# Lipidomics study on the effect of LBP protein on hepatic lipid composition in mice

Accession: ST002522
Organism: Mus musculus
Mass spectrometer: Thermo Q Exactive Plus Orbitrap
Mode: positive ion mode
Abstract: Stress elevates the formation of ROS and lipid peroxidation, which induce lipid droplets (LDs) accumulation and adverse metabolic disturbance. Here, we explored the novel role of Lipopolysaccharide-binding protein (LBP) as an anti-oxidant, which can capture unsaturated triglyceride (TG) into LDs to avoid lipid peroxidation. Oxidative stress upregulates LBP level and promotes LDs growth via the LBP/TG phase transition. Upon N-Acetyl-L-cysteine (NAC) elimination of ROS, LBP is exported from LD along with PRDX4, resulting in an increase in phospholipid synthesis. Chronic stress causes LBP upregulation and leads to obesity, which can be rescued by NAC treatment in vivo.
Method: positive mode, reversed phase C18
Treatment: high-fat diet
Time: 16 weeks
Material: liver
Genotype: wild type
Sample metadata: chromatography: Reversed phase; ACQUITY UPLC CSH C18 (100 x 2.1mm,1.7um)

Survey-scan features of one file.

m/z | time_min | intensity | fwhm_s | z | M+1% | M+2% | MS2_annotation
453.1693 | 1.22 | 1.3e7 | 11 | 1 | 26 | 7 |
318.3015 | 1.24 | 8.5e6 | 9 | 1 | 20 | 2 |
274.2751 | 1.26 | 5.7e7 | 11 | 1 | 17 | 2 |
606.2988 | 1.53 | 1.4e7 | 11 | 1 | 33 | 10 |
568.3424 | 1.58 | 3.1e7 | 11 | 1 | 34 | 7 | LPC 22:6, C30H50NO7P [M+H]+
590.3246 | 1.58 | 4.7e6 | 12 | 1 | 38 | 8 |
582.2983 | 1.60 | 1.5e7 | 12 | 1 | 30 | 10 |
526.2954 | 1.63 | 6.7e6 | 12 | 1 | 30 | 6 | LPE 22:6, C27H44NO7P [M+H]+
544.3423 | 1.65 | 5.4e7 | 11 | 1 | 32 | 6 | LPC 20:4, C28H50NO7P [M+H]+
566.3243 | 1.65 | 9.3e6 | 12 | 1 | 34 | - | C28H50NO7P [M+Na]+
558.2981 | 1.67 | 1.1e7 | 13 | 1 | 27 | 9 |
494.3265 | 1.67 | 5.9e6 | 11 | 1 | 25 | 4 |
520.3422 | 1.69 | 4.9e7 | 13 | 1 | 29 | 5 | LPC 18:2, C26H50NO7P [M+H]+
502.2951 | 1.69 | 1.2e7 | 12 | 1 | 31 | 5 |
542.3244 | 1.69 | 8.2e6 | 13 | 1 | 30 | - | C26H50NO7P [M+Na]+
546.3579 | 1.80 | 6.4e6 | 12 | 1 | 30 | 5 |
496.3418 | 2.07 | 2.7e8 | 11 | 1 | 27 | 5 | LPC 16:0, C24H50NO7P [M+H]+
518.3240 | 2.07 | 3.7e7 | 11 | 1 | 27 | 4 |
534.2979 | 2.07 | 1.6e7 | 12 | 1 | 28 | 7 |
1013.6589 | 2.07 | 6.1e6 | 10 | 1 | 47 | 15 | C48H100N2NaO14P2+
522.3576 | 2.14 | 4.1e7 | 14 | 1 | 30 | 5 | LPC 18:1, C26H52NO7P [M+H]+
544.3400 | 2.16 | 6.6e6 | 18 | 1 | 28 | 4 |
454.2946 | 2.19 | 1.3e7 | 12 | 1 | 22 | 4 | LPE 16:0, C21H44NO7P [M+H]+
583.3268 | 2.28 | 4.5e6 | 11 | 1 | 31 | 6 |
601.3377 | 2.28 | 4.1e6 | 11 | 1 | 31 | 7 |
480.3107 | 2.30 | 9.1e6 | 11 | 1 | 27 | 4 | LPE 18:1, C23H46NO7P [M+H]+
280.2648 | 2.60 | 7.0e6 | 18 | 1 | 20 | 2 |
524.3736 | 2.92 | 1.0e8 | 11 | 1 | 30 | 5 | LPC 18:0, C26H54NO7P [M+H]+
546.3555 | 2.92 | 1.2e7 | 10 | 1 | 29 | 5 |
256.2646 | 3.01 | 6.9e6 | 11 | 1 | 17 | 1 |
482.3264 | 3.11 | 2.8e7 | 12 | 1 | 26 | 5 |
504.3084 | 3.13 | 3.4e6 | 12 | 1 | 27 | 5 |
282.2803 | 3.15 | 5.7e7 | 18 | 1 | 20 | 2 |
563.5535 | 3.15 | 1.1e7 | 11 | 1 | 41 | 8 |
284.2960 | 4.42 | 3.7e6 | 10 | 1 | 20 | 2 |
310.3118 | 4.59 | 4.4e6 | 11 | 1 | 22 | 2 |
338.3429 | 6.13 | 4.1e7 | 7 | 1 | 24 | 3 |
675.6795 | 6.13 | 8.0e6 | 5 | 1 | 47 | 11 |
876.8041 | 6.84 | 4.3e6 | 4 | 1 | 59 | 29 | TG 52:2, C55H102O6 [M+NH4]+
874.7893 | 6.84 | 2.9e6 | 4 | 1 | 59 | - |
854.5729 | 7.62 | 1.3e7 | 7 | 1 | 57 | 17 | PC 42:10, C50H80NO8P [M+H]+
804.5573 | 7.64 | 6.3e6 | 10 | 1 | 51 | 20 | C46H78NO8P [M+H]+
876.8042 | 7.69 | 3.5e6 | 4 | 1 | 57 | 30 | TG 52:2, C55H102O6 [M+NH4]+
512.5061 | 7.73 | 8.3e6 | 7 | 1 | 36 | 7 |
808.5159 | 7.73 | 4.6e6 | 11 | 1 | 49 | 14 | PS 38:6, C44H74NO10P [M+H]+
754.5415 | 7.83 | 3.3e6 | 7 | 1 | 46 | 13 |
876.8039 | 7.85 | 2.9e6 | 6 | - | - | - | TG 52:2, C55H102O6 [M+NH4]+
876.5630 | 7.90 | 1.7e7 | 6 | 1 | 51 | 15 |
599.5060 | 7.90 | 1.1e7 | 6 | 1 | 44 | 9 |
859.5364 | 7.90 | 6.4e6 | 6 | 1 | 48 | 15 |
881.5181 | 7.90 | 6.2e6 | 6 | 1 | 51 | 16 |
830.5727 | 7.92 | 3.7e7 | 8 | 1 | 51 | 15 |
852.5549 | 7.92 | 4.3e6 | 8 | 1 | 57 | - |
780.5570 | 7.97 | 1.6e7 | 7 | 1 | 46 | 13 | C44H78NO8P [M+H]+
902.5787 | 7.99 | 6.7e6 | 7 | 1 | 54 | 17 | PI 38:5, C47H81O13P [M+NH4]+
804.5570 | 8.01 | 1.4e7 | 7 | 1 | 50 | - | PC 38:7, C46H78NO8P [M+H]+
876.8037 | 8.01 | 1.0e7 | 5 | 1 | 57 | - |
874.7886 | 8.01 | 6.5e6 | 5 | - | - | - |
852.8040 | 8.01 | 4.4e6 | 5 | 1 | 59 | - |
625.5221 | 8.01 | 3.7e6 | 7 | 1 | 45 | 13 |
902.8195 | 8.01 | 3.4e6 | 11 | 1 | 60 | - | C55H109NNaO6+
880.8351 | 8.01 | 2.9e6 | 5 | 1 | 58 | - | TG 52:0, C55H106O6 [M+NH4]+
730.5415 | 8.04 | 6.1e6 | 7 | 1 | 44 | 13 | C40H77NO8P+
784.5159 | 8.06 | 5.3e6 | 8 | 1 | 47 | 12 | PS 36:4, C42H74NO10P [M+H]+
756.5570 | 8.17 | 2.1e7 | 11 | 1 | 47 | 13 |
778.5390 | 8.17 | 2.8e6 | 11 | 1 | 44 | - |
806.5725 | 8.20 | 1.7e8 | 7 | 1 | 51 | 14 | C46H81NO8P+
828.5543 | 8.20 | 2.0e7 | 7 | 1 | 52 | - | C46H80NO8P [M+Na]+
689.5626 | 8.20 | 4.4e6 | 7 | 1 | 42 | 10 |
788.5253 | 8.22 | 3.9e6 | 8 | 1 | 44 | 16 | PE 40:8, C45H74NO8P [M+H]+
780.5569 | 8.24 | 1.8e7 | 7 | 1 | 48 | - | PC 36:5, C44H78NO8P [M+H]+
738.5102 | 8.29 | 3.8e6 | 6 | 1 | 44 | 11 | PE 36:5, C41H72NO8P [M+H]+
782.5722 | 8.41 | 6.0e7 | 6 | 1 | 48 | 14 |
804.5543 | 8.41 | 7.7e6 | 6 | 1 | 50 | - |
768.5570 | 8.43 | 4.0e6 | 7 | 1 | 50 | 14 |
832.5885 | 8.50 | 7.9e6 | 8 | 1 | 56 | 20 | C48H82NO8P [M+H]+
764.5259 | 8.52 | 6.6e6 | 7 | 1 | 46 | - | PE 38:6, C43H74NO8P [M+H]+
756.5570 | 8.61 | 3.7e7 | 8 | 1 | 46 | 12 |
778.5389 | 8.61 | 4.8e6 | 7 | 1 | 49 | - | C42H78NNaO8P+
876.8026 | 8.64 | 3.3e6 | 6 | - | - | - | TG 52:2, C55H102O6 [M+NH4]+
744.5568 | 8.66 | 7.1e6 | 7 | 1 | 45 | - | C41H78NO8P [M+H]+
896.5423 | 8.66 | 5.7e6 | 12 | 1 | 58 | - |
828.5538 | 8.68 | 6.2e7 | 9 | 1 | 54 | 15 | C46H80NO8P [M+Na]+
844.5272 | 8.68 | 6.3e6 | 9 | - | - | - |
806.5723 | 8.70 | 2.0e9 | 6 | 1 | 51 | 15 | C46H81NO8P+
1612.1357 | 8.70 | 5.6e7 | 5 | 1 | 103 | 52 |
201.6397 | 8.70 | 2.1e7 | 6 | 2 | 14 | - |
201.6457 | 8.70 | 1.4e7 | 6 | 2 | 12 | - |
201.8904 | 8.70 | 1.1e7 | 6 | - | - | - |
1634.1180 | 8.70 | 7.9e6 | 8 | 1 | 102 | 65 |
201.8964 | 8.70 | 6.9e6 | 6 | - | - | - |
1231.3359 | 8.70 | 3.9e6 | 8 | 2 | 173 | - |
1623.6260 | 8.70 | 3.6e6 | 5 | 1 | 81 | - |
817.5613 | 8.70 | 3.2e6 | 8 | 2 | 110 | - |
1624.1249 | 8.70 | 3.2e6 | 5 | 1 | 82 | - |
829.0563 | 8.72 | 5.8e6 | 9 | 1 | 20 | - |
845.5304 | 8.75 | 3.4e6 | 9 | - | - | - |
928.5929 | 8.75 | 2.9e6 | 8 | 1 | 74 | - |
770.5725 | 8.77 | 3.6e6 | 10 | 1 | 46 | - | C43H81NO8P+
832.5880 | 8.81 | 2.5e8 | 6 | 1 | 53 | 15 | C48H82NO8P [M+H]+
854.5700 | 8.81 | 2.9e7 | 6 | 1 | 52 | 16 | C48H82NO8P [M+Na]+
870.5435 | 8.81 | 2.8e6 | 6 | 1 | 44 | - |
725.5598 | 8.83 | 1.9e7 | 6 | 1 | 43 | 10 |
369.3529 | 8.83 | 5.0e6 | 11 | 1 | 30 | - | C27H45+
703.5779 | 8.85 | 2.0e8 | 5 | 1 | 44 | 10 |
706.5411 | 8.85 | 8.8e6 | 6 | 1 | 41 | 11 | PC 30:0, C38H76NO8P [M+H]+
836.5465 | 8.90 | 5.6e7 | 8 | 1 | 52 | 16 | PS 40:6, C46H78NO10P [M+H]+
858.5287 | 8.90 | 4.7e6 | 8 | 1 | 61 | 15 | C46H78NO10P [M+Na]+
792.5565 | 8.92 | 3.4e6 | 7 | 1 | 54 | 27 |
536.1674 | 8.97 | 7.1e6 | 6 | 1 | 54 | 37 |
754.5387 | 8.97 | 6.1e6 | 5 | - | - | - |
732.5566 | 8.98 | 1.1e8 | 6 | 1 | 45 | 11 |
804.5537 | 8.98 | 2.8e7 | 13 | 1 | 47 | - |
786.5065 | 8.98 | 6.8e6 | 5 | 1 | 50 | - |
909.5498 | 8.98 | 5.7e6 | 12 | 1 | 62 | - |
820.5286 | 8.98 | 2.8e6 | 13 | - | - | - |
1515.1212 | 9.01 | 3.8e6 | 6 | - | - | - |
782.5720 | 9.02 | 3.1e9 | 7 | 1 | 48 | 14 |
764.5255 | 9.02 | 3.2e8 | 7 | 1 | 48 | 13 | PE 38:6, C43H74NO8P [M+H]+
904.5936 | 9.02 | 1.7e8 | 7 | 1 | 52 | 16 |
627.5373 | 9.02 | 1.1e8 | 6 | 1 | 44 | 10 |
1564.1353 | 9.02 | 7.4e7 | 6 | 1 | 102 | 52 |
1546.0889 | 9.02 | 2.3e7 | 6 | 1 | 91 | 50 |
1651.0831 | 9.02 | 1.1e7 | 6 | 1 | 131 | 60 |
1528.0443 | 9.02 | 7.2e6 | 6 | 1 | 81 | 46 |
623.5045 | 9.02 | 3.0e6 | 4 | - | - | - | C41H68O5 [M+H-H2O]+
887.5671 | 9.05 | 5.9e7 | 6 | 1 | 53 | 14 |
1669.1312 | 9.05 | 9.4e6 | 6 | 1 | 114 | 49 |
782.9530 | 9.05 | 3.1e6 | 6 | 1 | 57 | - |
1590.1519 | 9.08 | 9.6e6 | 6 | 1 | 95 | 52 |
808.5877 | 9.12 | 4.9e8 | 7 | 1 | 52 | 15 |
820.5870 | 9.12 | 8.1e6 | 7 | 1 | 59 | 14 | C47H82NO8P [M+H]+
466.5363 | 9.12 | 5.9e6 | 5 | 1 | 36 | - |
202.1496 | 9.12 | 3.2e6 | 6 | - | - | - |
790.5407 | 9.15 | 7.2e7 | 6 | 1 | 50 | 14 |
830.5698 | 9.15 | 3.2e7 | 5 | 1 | 49 | - |
202.1436 | 9.15 | 5.6e6 | 6 | 2 | 16 | - |
846.5440 | 9.15 | 3.2e6 | 5 | - | - | - |
1617.1730 | 9.15 | 3.0e6 | 6 | - | - | - |
202.3944 | 9.15 | 2.9e6 | 6 | - | - | - |
1566.1517 | 9.19 | 6.0e6 | 6 | 1 | 88 | - |
540.5369 | 9.19 | 5.7e6 | 6 | 1 | 39 | - |
577.5212 | 9.19 | 4.0e6 | 8 | 1 | 33 | - | C37H69O4+
766.5643 | 9.19 | 3.5e6 | 8 | 1 | 39 | - |
834.5282 | 9.19 | 3.1e6 | 5 | 1 | 43 | - |
812.5465 | 9.21 | 5.3e7 | 9 | 1 | 48 | 15 |
880.5944 | 9.21 | 5.2e6 | 6 | 1 | 50 | - | PI 36:2, C45H83O13P [M+NH4]+
603.5364 | 9.21 | 3.5e6 | 6 | 1 | 50 | - |
758.5720 | 9.23 | 2.5e9 | 6 | 1 | 46 | 12 | C42H81NO8P+
1516.1351 | 9.23 | 9.1e7 | 6 | 1 | 101 | 53 |
1570.1083 | 9.23 | 5.0e6 | 6 | 1 | 107 | - |
1538.1175 | 9.25 | 5.7e6 | 7 | 1 | 115 | - |
769.5648 | 9.25 | 3.6e6 | 7 | 2 | 102 | - |
1159.3384 | 9.25 | 3.0e6 | 7 | 2 | 150 | - |
780.5540 | 9.26 | 5.2e7 | 10 | 1 | 42 | - |
781.0571 | 9.26 | 3.7e6 | 7 | 1 | 24 | - |
796.5289 | 9.29 | 3.9e6 | 11 | - | - | - |
1542.1478 | 9.29 | 3.7e6 | 10 | 1 | 95 | - |
820.5882 | 9.31 | 1.7e7 | 7 | 1 | 53 | 16 | C47H82NO8P [M+H]+
806.5706 | 9.33 | 2.9e7 | 8 | 1 | 51 | - |
705.5938 | 9.33 | 5.9e6 | 7 | 1 | 44 | - | C39H82N2O6P+
822.5441 | 9.33 | 2.8e6 | 8 | 1 | 45 | - |
784.5880 | 9.35 | 3.2e8 | 6 | 1 | 49 | 14 |
1524.1056 | 9.35 | 3.3e6 | 5 | 1 | 100 | 43 |
740.5257 | 9.37 | 1.7e8 | 6 | 1 | 46 | 12 | PE 36:4, C41H74NO8P [M+H]+
762.5074 | 9.37 | 1.5e7 | 8 | 1 | 47 | - |
1480.0420 | 9.37 | 6.6e6 | 5 | 1 | 91 | 42 |
792.5906 | 9.39 | 2.9e6 | 9 | 1 | 50 | - | PC O-38:6, C46H82NO7P [M+H]+
766.5413 | 9.46 | 1.5e8 | 7 | 1 | 48 | 13 | PE 38:5, C43H76NO8P [M+H]+
796.5882 | 9.46 | 1.6e7 | 6 | 1 | 48 | 13 | C45H83NO8P+
788.5217 | 9.46 | 1.5e7 | 7 | 1 | 49 | 15 |
1532.0740 | 9.46 | 5.7e6 | 5 | 1 | 100 | 48 |
720.5574 | 9.46 | 3.0e6 | 7 | 1 | 43 | - | C39H79NO8P+
808.5877 | 9.50 | 1.5e8 | 7 | 1 | 51 | - |
830.5700 | 9.50 | 1.2e7 | 7 | 1 | 54 | - |
906.6100 | 9.50 | 1.0e7 | 6 | 1 | 52 | 15 | PI 38:3, C47H85O13P [M+NH4]+
629.5535 | 9.50 | 6.7e6 | 8 | 1 | 51 | 14 |
889.5831 | 9.50 | 3.7e6 | 7 | 1 | 51 | 14 |
784.5882 | 9.55 | 4.2e8 | 7 | 1 | 49 | 14 |
806.5704 | 9.55 | 4.2e7 | 8 | 1 | 51 | - |
822.5439 | 9.55 | 4.3e6 | 8 | 1 | 48 | 17 |
766.5773 | 9.55 | 4.0e6 | 7 | 1 | 51 | 11 | C44H81NO7P+
1568.1681 | 9.55 | 3.7e6 | 5 | 1 | 99 | - |
716.5257 | 9.57 | 3.6e7 | 7 | 1 | 43 | 10 | PE 34:2, C39H74NO8P [M+H]+
746.5728 | 9.57 | 1.2e7 | 7 | 1 | 47 | 13 | C41H80NO8P [M+H]+
738.5078 | 9.57 | 6.2e6 | 7 | 1 | 42 | - | C39H74NO8P [M+Na]+
748.5306 | 9.57 | 5.0e6 | 7 | 1 | 46 | 13 |
834.6035 | 9.59 | 1.0e7 | 8 | 1 | 57 | 16 | PC 40:6, C48H84NO8P [M+H]+
810.6036 | 9.63 | 3.9e7 | 8 | 1 | 51 | 14 | C46H84NO8P [M+H]+
796.5883 | 9.63 | 2.8e7 | 7 | 1 | 48 | 14 | C45H83NO8P+
832.5859 | 9.63 | 7.0e6 | 8 | 1 | 52 | - |
818.5702 | 9.63 | 5.2e6 | 7 | 1 | 53 | - |
772.5886 | 9.66 | 7.7e6 | 8 | 1 | 48 | 13 | C43H82NO8P [M+H]+
742.5416 | 9.68 | 3.1e7 | 7 | 1 | 46 | 11 | PE 36:3, C41H76NO8P [M+H]+
764.5238 | 9.68 | 6.4e6 | 7 | 1 | 48 | - | C41H76NO8P [M+Na]+
768.5938 | 9.75 | 5.8e6 | 7 | 1 | 47 | 11 | C44H83NO7P+
794.6096 | 9.82 | 7.2e6 | 7 | 1 | 53 | 12 | C46H84NO7P [M+H]+
772.5886 | 9.84 | 2.3e7 | 7 | 1 | 48 | 13 | C43H82NO8P [M+H]+
766.5422 | 9.84 | 1.8e7 | 7 | 1 | 48 | - | PE 38:5, C43H76NO8P [M+H]+
788.5232 | 9.84 | 3.6e6 | 7 | 1 | 43 | - |
